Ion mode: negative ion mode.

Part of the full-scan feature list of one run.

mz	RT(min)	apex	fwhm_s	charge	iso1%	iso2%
172.832	10.76	5.7e1	9	-	-	-
199.805	10.76	4.4e1	8	-	-	-
122.894	10.76	9.1e0	5	-	-	-
101.944	10.76	8.6e0	4	-	-	-
316.739	10.77	8.2e0	5	-	-	-
127.875	10.78	2.9e1	6	-	-	-
117.926	10.79	2.6e1	9	-	-	-
143.866	10.79	1.5e1	4	-	-	-
164.835	10.80	2.5e1	10	-	-	-
265.145	10.80	1.6e1	4	-	-	-
159.876	10.80	1.2e1	4	-	-	-
112.987	10.80	1.0e1	5	-	-	-
177.850	10.82	1.1e1	10	-	-	-
153.872	10.82	8.6e0	7	-	-	-
137.009	10.82	3.3e1	33	-	-	-
176.829	10.82	1.6e1	4	-	-	-
103.921	10.83	8.1e0	3	-	-	-
118.929	10.84	9.4e0	4	-	-	-
201.802	10.85	1.3e1	7	-	-	-
173.833	10.87	8.1e0	3	-	-	-
162.985	10.87	1.0e1	8	-	-	-
127.874	10.88	3.0e1	3	-	-	-
101.942	10.89	1.0e1	4	-	-	-
115.920	10.90	4.0e1	35	-	-	-
195.810	10.92	6.3e1	10	-	-	-
136.876	10.92	3.0e1	12	-	-	-
195.812	10.95	6.7e1	14	-	-	-
115.922	10.95	3.9e1	8	-	-	-
126.881	10.96	9.1e0	11	-	-	-
316.733	10.97	9.1e0	9	-	-	-
168.835	10.98	5.2e1	6	-	-	-
141.870	10.98	1.6e1	5	-	-	-
179.839	10.98	1.4e1	4	-	-	-
117.929	10.99	1.9e1	18	-	-	-
164.838	11.01	2.4e1	8	-	-	-
183.015	11.01	1.0e1	6	-	-	-
118.998	11.03	7.1e0	3	-	-	-
134.882	11.04	2.4e1	5	-	-	-
141.867	11.04	1.3e1	5	-	-	-
177.845	11.05	8.1e0	2	-	-	-
405.271	11.06	1.8e1	5	-	-	-
143.865	11.06	1.3e1	10	-	-	-
174.830	11.09	3.9e1	22	-	-	-
405.265	11.09	1.9e1	4	-	-	-
114.938	11.10	1.0e1	4	-	-	-
103.920	11.10	9.1e0	9	-	-	-
122.894	11.11	7.1e0	10	-	-	-
199.804	11.12	5.1e1	11	-	-	-
164.839	11.14	2.5e1	5	-	-	-
138.873	11.14	2.0e1	20	-	-	-
162.841	11.15	7.0e1	12	-	-	-
316.730	11.15	1.4e1	6	-	-	-
102.953	11.15	1.2e1	6	-	-	-
277.144	11.15	7.7e0	4	-	-	-
112.986	11.16	1.1e1	9	-	-	-
127.871	11.20	3.2e1	16	-	-	-
136.875	11.20	3.1e1	6	-	-	-
100.930	11.21	2.4e1	19	-	-	-
117.926	11.21	2.2e1	5	-	-	-
102.947	11.21	1.5e1	5	-	-	-
114.935	11.21	1.0e1	7	-	-	-
103.916	11.21	8.7e0	3	-	-	-
141.869	11.22	1.7e1	6	-	-	-
176.831	11.22	1.5e1	7	-	-	-
177.844	11.22	9.1e0	5	-	-	-
183.018	11.22	8.7e0	5	-	-	-
129.865	11.25	7.1e0	3	-	-	-
265.150	11.26	5.4e1	5	-	-	-
134.883	11.26	3.5e1	4	-	-	-
168.837	11.26	5.4e1	27	-	-	-
339.207	11.26	1.2e1	5	-	-	-
122.892	11.26	9.1e0	8	-	-	-
135.897	11.26	8.1e0	4	-	-	-
103.920	11.27	1.4e1	4	-	-	-
485.278	11.28	1.7e1	6	-	-	-
102.944	11.29	1.6e1	4	-	-	-
103.916	11.29	8.1e0	3	-	-	-
159.869	11.30	9.8e0	6	-	-	-
164.835	11.31	2.6e1	8	-	-	-
326.767	11.31	1.3e1	3	-	-	-
199.807	11.32	5.2e1	13	-	-	-
100.935	11.32	1.9e1	8	-	-	-
266.148	11.32	1.2e1	5	-	-	-
125.877	11.34	3.1e1	6	-	-	-
145.939	11.35	8.5e0	4	-	-	-
136.869	11.36	3.2e1	3	-	-	-
138.874	11.36	2.0e1	13	-	-	-
265.151	11.37	7.0e1	4	-	-	-
125.873	11.37	3.9e1	9	-	-	-
162.987	11.37	9.1e0	4	-	-	-
117.929	11.38	2.2e1	8	-	-	-
206.974	11.38	9.9e0	4	-	-	-
405.265	11.40	1.7e1	3	-	-	-
180.863	11.40	1.3e1	5	-	-	-
137.008	11.41	3.6e1	10	-	-	-
164.839	11.41	1.7e1	5	-	-	-
339.206	11.42	1.2e1	5	-	-	-
197.905	11.42	7.1e0	4	-	-	-
161.863	11.43	1.7e1	4	-	-	-
162.840	11.45	6.3e1	17	-	-	-
